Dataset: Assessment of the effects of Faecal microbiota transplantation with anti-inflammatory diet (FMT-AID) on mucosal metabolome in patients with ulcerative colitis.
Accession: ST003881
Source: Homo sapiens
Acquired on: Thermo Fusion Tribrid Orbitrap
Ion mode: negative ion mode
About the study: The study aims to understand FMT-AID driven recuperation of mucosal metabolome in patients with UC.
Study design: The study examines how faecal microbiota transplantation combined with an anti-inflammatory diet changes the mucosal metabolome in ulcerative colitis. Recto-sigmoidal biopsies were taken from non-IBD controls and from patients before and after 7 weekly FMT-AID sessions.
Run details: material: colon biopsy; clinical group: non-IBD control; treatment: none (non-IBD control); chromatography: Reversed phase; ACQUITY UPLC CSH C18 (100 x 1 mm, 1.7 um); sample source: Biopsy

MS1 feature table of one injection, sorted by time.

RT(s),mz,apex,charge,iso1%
297,227.1038,6.4e4,-,-
297,300.1819,5.0e4,-,-
297,267.0965,3.5e4,-,-
297,368.1693,2.7e4,-,-
297,445.1048,1.8e4,-,-
297,442.0877,1.7e4,-,-
299,359.0961,2.6e5,-,-
299,355.0834,2.3e5,-,-
299,332.0770,2.0e5,-,-
299,312.0952,9.8e4,-,-
299,134.0471,8.7e4,-,-
299,513.3413,2.0e4,-,-
299,261.0552,1.8e4,-,-
299,222.9501,1.7e4,-,-
299,374.1096,1.5e4,-,-
299,254.9264,1.4e4,-,-
299,102.9330,1.3e4,-,-
300,400.0031,8.6e4,-,-
300,530.2741,4.2e4,-,-
300,449.1798,1.8e4,-,-
300,161.8939,1.3e4,-,-
302,157.8721,4.2e4,-,-
302,352.8540,3.2e4,-,-
302,143.9327,3.1e4,-,-
302,352.0646,3.1e4,-,-
302,418.1294,2.2e4,-,-
302,566.1242,2.1e4,-,-
302,277.1195,1.5e4,-,-
302,329.8387,1.3e4,-,-
304,286.0910,2.0e5,-,-
304,207.0873,3.6e4,-,-
304,440.2633,2.7e4,-,-
304,89.0254,1.3e4,-,-
304,157.8628,1.2e4,-,-
306,227.1401,4.6e4,-,-
306,611.1370,2.1e4,-,-
309,288.1568,4.1e4,-,-
309,330.0635,2.8e4,-,-
309,116.0716,1.3e4,-,-
309,184.0614,1.3e4,-,-
311,388.1190,1.0e5,-,-
311,727.4011,9.4e4,1,36
311,367.0572,3.4e4,-,-
311,482.0171,2.6e4,-,-
311,345.0440,1.4e4,-,-
311,330.0600,1.4e4,-,-
312,420.0466,1.5e5,1,13
312,393.0728,9.8e4,1,13
312,428.0540,7.4e4,-,-
312,474.9997,7.4e4,1,18
312,661.1617,5.7e4,-,-
312,414.0296,4.9e4,-,-
312,368.0330,3.1e4,-,-
312,251.1039,3.1e4,-,-
312,377.0858,1.6e4,-,-
312,324.0374,1.4e4,-,-
314,368.0506,8.9e4,1,13
314,240.0991,4.9e4,-,-
314,483.2192,3.7e4,-,-
314,330.0656,3.7e4,-,-
314,451.2083,2.0e4,-,-
314,497.9897,1.9e4,-,-
314,278.1148,1.6e4,-,-
314,252.0992,1.5e4,-,-
314,332.1467,1.4e4,-,-
316,197.8079,1.4e5,-,-
316,257.8194,1.1e5,-,-
316,195.8108,9.4e4,-,-
316,199.8050,5.3e4,-,-
316,153.8685,3.2e4,-,-
316,431.0052,2.3e4,-,-
316,542.9875,1.5e4,-,-
318,572.1157,2.2e5,-,-
318,415.0548,4.4e4,-,-
318,488.0341,3.3e4,-,-
318,640.1035,1.5e4,-,-
318,408.0544,1.4e4,-,-
319,683.1437,1.9e4,-,-
319,583.2743,1.6e4,-,-
319,674.2442,1.6e4,-,-
319,662.1651,1.6e4,-,-
319,524.9826,1.2e4,-,-
321,366.0536,2.6e5,-,-
321,332.0727,2.2e5,1,11
321,430.0022,1.7e5,-,-
321,160.9354,1.6e5,-,-
321,286.0870,1.3e5,1,12
321,376.0824,1.2e5,-,-
321,284.0891,8.5e4,1,12
321,221.0932,6.1e4,-,-
321,398.0644,3.9e4,-,-
321,451.9845,2.9e4,-,-
321,450.0360,2.3e4,-,-
321,398.0522,1.8e4,-,-
321,437.0366,1.8e4,-,-
321,373.1734,1.4e4,-,-
323,388.0358,6.7e4,-,-
323,331.0753,4.1e4,-,-
323,428.0446,2.2e4,-,-
323,161.9356,2.0e4,-,-
323,432.0023,1.8e4,-,-
323,346.0720,1.4e4,-,-
325,573.1196,4.0e4,-,-
325,159.9390,4.0e4,-,-
325,330.0676,3.2e4,-,-
325,410.0177,3.2e4,-,-
325,390.0327,2.4e4,-,-
326,185.0431,1.3e5,-,-
326,199.9782,8.8e4,-,-
326,176.0386,7.5e4,-,-
326,245.1145,4.9e4,-,-
326,202.0333,4.2e4,-,-
326,261.9784,2.8e4,-,-
326,716.2272,2.2e4,-,-
326,379.1760,1.4e4,-,-
326,436.0205,1.4e4,-,-
328,271.0703,7.7e4,-,-
328,194.9058,3.3e4,-,-
328,373.1120,2.7e4,-,-
328,136.8630,2.6e4,-,-
328,213.8799,2.1e4,-,-
330,167.0325,8.5e4,-,-
330,315.8337,2.4e4,-,-
330,406.1948,1.6e4,-,-
332,382.1012,1.4e5,1,14
332,203.0826,8.7e4,-,-
332,420.1453,5.0e4,-,-
332,583.3613,3.8e4,-,-
332,346.0930,2.2e4,-,-
332,222.9492,2.1e4,-,-
332,387.1893,1.7e4,-,-
332,450.0890,1.5e4,-,-
333,275.1154,1.6e5,-,-
333,344.0405,1.4e5,-,-
333,628.0712,3.4e4,-,-
333,547.3164,2.3e4,-,-
333,316.1519,1.9e4,-,-
333,611.1461,1.6e4,-,-
335,287.1154,1.9e5,-,-
335,187.8611,9.8e4,-,-
335,326.0474,8.3e4,-,-
335,275.8800,7.8e4,-,-
335,337.0447,7.2e4,-,-
335,172.8679,6.1e4,-,-
335,126.8810,6.1e4,-,-
335,189.8582,5.9e4,-,-
335,307.8564,5.8e4,-,-
335,128.8781,4.0e4,-,-
335,197.8899,3.6e4,-,-
335,320.8867,3.3e4,-,-
335,336.8597,2.7e4,-,-
335,346.1627,2.3e4,-,-
335,144.9432,2.2e4,-,-
335,159.8786,2.1e4,-,-
335,229.9162,1.6e4,-,-
335,309.8567,1.5e4,-,-
335,191.9299,1.4e4,-,-
335,329.8390,1.2e4,-,-
337,245.1298,1.9e5,-,-
337,142.0662,1.9e5,-,-
337,291.1355,9.3e4,-,-
337,136.8631,7.2e4,-,-
337,227.1404,4.5e4,-,-
337,542.1942,3.0e4,-,-
337,426.5617,1.6e4,-,-
337,554.1742,1.3e4,-,-
337,112.0040,1.3e4,-,-
339,116.9297,1.8e5,-,-
339,481.1415,1.0e5,-,-
339,400.1987,7.1e4,-,-
339,135.9019,4.1e4,-,-
339,732.2906,2.9e4,-,-
339,328.0593,2.6e4,-,-
339,393.1427,2.2e4,-,-
339,330.1679,1.8e4,-,-
339,233.9469,1.3e4,-,-
340,306.0773,1.7e5,-,-
340,230.9659,1.0e5,-,-
340,257.9850,1.0e5,-,-
340,255.8223,9.7e4,-,-
340,356.1219,8.8e4,1,14
340,511.1521,7.4e4,-,-
340,134.8660,5.3e4,-,-
340,497.1909,1.8e4,-,-
340,164.0718,1.3e4,-,-
340,279.8570,1.3e4,-,-
342,279.0994,2.3e5,1,13
342,285.9088,1.6e5,-,-
342,227.1042,1.1e5,-,-
342,651.0985,9.9e4,1,22
342,302.1367,9.2e4,-,-
342,261.0889,6.8e4,-,-
342,374.1579,2.1e4,-,-
342,206.0458,1.6e4,-,-
342,446.0729,1.4e4,-,-
342,360.1422,1.4e4,-,-
344,342.0888,2.1e5,1,12
344,332.0600,4.7e4,-,-
344,464.1721,4.7e4,-,-
344,127.0402,4.1e4,-,-
344,259.0763,3.2e4,-,-
344,544.2280,3.2e4,-,-
344,388.1736,3.2e4,-,-
344,359.0792,2.8e4,-,-
344,191.9305,1.7e4,-,-
344,673.0805,1.7e4,-,-
344,254.9268,1.2e4,-,-
345,126.9050,2.1e5,-,-
345,526.1625,2.0e5,-,-
345,249.0385,4.5e4,-,-
345,251.1140,4.5e4,-,-
345,197.0585,3.8e4,-,-
345,961.3179,3.2e4,1,40
345,224.8038,2.9e4,-,-
345,102.9334,2.0e4,-,-
345,138.9069,1.7e4,-,-
345,189.0340,1.5e4,-,-
345,132.0301,1.3e4,-,-
347,136.8631,6.9e4,-,-
347,313.0810,4.9e4,-,-
347,428.2888,4.1e4,-,-
347,219.0511,3.6e4,-,-
347,291.0989,2.1e4,-,-
347,229.1560,1.8e4,-,-
349,269.0701,1.2e5,-,-
349,233.0933,8.6e4,-,-
349,291.0522,5.5e4,-,-
349,369.0686,5.5e4,-,-
349,271.0705,4.2e4,-,-
349,378.0162,3.6e4,-,-
349,308.0894,1.6e4,-,-
349,208.0616,1.2e4,-,-
351,325.0794,3.8e4,-,-
351,118.9326,2.1e4,-,-
351,423.0024,1.4e4,-,-
352,258.0421,1.0e5,-,-
352,335.8914,5.8e4,-,-
352,116.9299,5.7e4,-,-
352,171.9469,4.3e4,-,-
352,275.0323,3.6e4,-,-
352,322.1413,2.7e4,-,-
352,510.1144,2.4e4,-,-
352,289.9799,1.8e4,-,-
352,248.0132,1.7e4,-,-
352,145.9416,1.6e4,-,-
352,164.8955,1.4e4,-,-
354,758.2380,1.0e5,-,-
354,197.8079,7.5e4,-,-
354,195.8108,5.9e4,-,-
354,142.0508,3.6e4,-,-
354,112.9877,1.7e4,-,-
354,568.2636,1.2e4,-,-
356,253.0469,2.5e5,1,10
356,231.8714,3.2e4,-,-
356,259.8164,3.1e4,-,-
356,380.1471,1.8e4,-,-
356,384.8628,1.6e4,-,-
356,127.8702,1.5e4,-,-
356,304.0441,1.3e4,-,-
358,160.8420,2.8e5,-,-
358,162.8390,2.7e5,-,-
358,215.8685,1.1e5,-,-
358,170.8708,9.9e4,-,-
358,219.8455,9.7e4,-,-
358,582.1920,9.5e4,-,-
358,265.8513,8.3e4,-,-
358,164.8360,8.0e4,-,-
358,549.0888,7.2e4,1,23
358,205.8397,6.4e4,-,-
358,217.8656,6.4e4,-,-
358,267.8483,6.1e4,-,-
358,221.8426,5.7e4,-,-
358,182.8967,4.3e4,-,-
358,403.2205,3.9e4,-,-
358,122.8941,3.1e4,-,-
358,508.2059,2.9e4,-,-
358,201.8892,2.5e4,-,-
358,187.8738,2.0e4,-,-
358,203.8863,1.8e4,-,-
358,157.8629,1.6e4,-,-
358,158.8467,1.5e4,-,-
358,633.0880,1.4e4,-,-
358,281.8639,1.4e4,-,-
358,146.0246,1.3e4,-,-
359,558.0655,4.0e4,-,-
359,759.2414,3.4e4,1,29
359,684.3047,2.7e4,-,-
359,160.0403,2.4e4,-,-
359,681.2864,1.9e4,-,-
359,237.9078,1.7e4,-,-
359,438.0751,1.6e4,-,-
359,587.0308,1.3e4,-,-
359,327.8597,1.3e4,-,-
359,116.0716,1.3e4,-,-
361,136.8630,8.1e4,-,-
361,530.1007,6.0e4,1,18
361,325.8625,3.3e4,-,-
361,224.8036,2.2e4,-,-
361,102.9330,1.7e4,-,-
361,137.8989,1.3e4,-,-
361,226.8016,1.2e4,-,-
363,229.8743,1.0e5,-,-
363,277.8771,2.6e4,-,-
363,138.9068,1.8e4,-,-
363,552.0828,1.6e4,-,-
363,526.1984,1.6e4,-,-
363,711.3574,1.6e4,-,-
363,221.9030,1.4e4,-,-
363,271.8350,1.4e4,-,-
363,138.8600,1.3e4,-,-
363,219.8627,1.2e4,-,-
365,239.9031,2.9e5,-,-
365,125.8731,2.3e4,-,-
365,261.0884,2.1e4,-,-
365,317.8308,2.0e4,-,-
365,240.9030,1.9e4,-,-
365,139.0148,1.4e4,-,-
365,628.0571,1.4e4,-,-
366,134.8650,2.3e5,-,-
366,136.8631,8.9e4,-,-
366,410.1576,2.6e4,-,-
366,261.1282,1.8e4,-,-
366,183.9130,1.3e4,-,-
368,138.0558,2.6e5,-,-
368,259.1303,8.3e4,-,-
368,182.0458,5.1e4,-,-
370,215.0827,2.7e5,-,-
370,265.9527,1.2e5,-,-
370,316.0976,9.5e4,1,13
370,283.0704,6.5e4,-,-
370,255.9239,5.0e4,-,-
370,302.0819,4.4e4,-,-
370,351.0580,2.5e4,-,-
370,116.9313,2.1e4,-,-
370,428.2887,1.4e4,-,-
372,146.9233,4.8e4,-,-
372,414.1288,3.9e4,-,-
372,336.1206,2.5e4,-,-
372,375.8784,2.4e4,-,-
372,177.9031,2.2e4,-,-
372,458.2630,1.5e4,-,-
372,100.9259,1.2e4,-,-
373,293.1510,1.5e4,-,-
375,102.9567,2.3e5,-,-
375,164.9272,1.1e5,-,-
375,128.9595,1.1e5,-,-
375,104.9538,8.2e4,-,-
375,299.9195,3.4e4,-,-
375,92.9279,3.2e4,-,-
375,174.8872,2.9e4,-,-
375,222.9503,2.7e4,-,-
375,264.9347,2.3e4,-,-
375,332.9223,2.1e4,-,-
375,209.8338,1.9e4,-,-
375,138.9800,1.8e4,-,-
377,207.8367,6.4e4,-,-
377,103.9201,6.3e4,-,-
377,207.9188,4.4e4,-,-
377,596.1844,3.1e4,-,-
377,248.8873,2.6e4,-,-
377,118.9324,2.2e4,-,-
377,342.8781,1.7e4,-,-
377,189.0768,1.6e4,-,-
377,289.0682,1.5e4,-,-
377,329.8388,1.4e4,-,-
378,277.1230,2.7e5,-,-
378,313.0998,9.3e4,-,-
378,340.1187,8.0e4,-,-
378,353.8964,4.4e4,-,-
378,188.9331,3.7e4,-,-
378,93.0078,2.7e4,-,-
378,114.9898,1.7e4,-,-
378,182.8999,1.3e4,-,-
380,326.9038,9.2e4,-,-
380,318.1099,4.5e4,-,-
380,295.1401,4.4e4,-,-
380,91.0048,3.4e4,-,-
380,275.9064,2.4e4,-,-
380,279.0989,2.1e4,-,-
380,379.0969,1.9e4,-,-
380,336.8594,1.6e4,-,-
380,283.9029,1.5e4,-,-
382,258.9162,1.5e5,-,-
382,763.3581,7.8e4,2,71
382,136.8630,7.0e4,-,-
382,522.1672,5.7e4,-,-
382,495.1200,5.1e4,-,-
382,263.0094,4.9e4,-,-
382,316.8750,2.8e4,-,-
382,216.8539,2.5e4,-,-
382,424.0946,1.8e4,-,-
382,651.3120,1.8e4,-,-
384,378.1693,8.8e4,-,-
384,115.0400,7.5e4,-,-
384,94.9250,1.9e4,-,-
384,284.0713,1.4e4,-,-
384,361.8727,1.3e4,-,-
385,414.2140,4.1e4,-,-
385,201.0769,2.2e4,-,-
387,231.9318,1.8e5,-,-
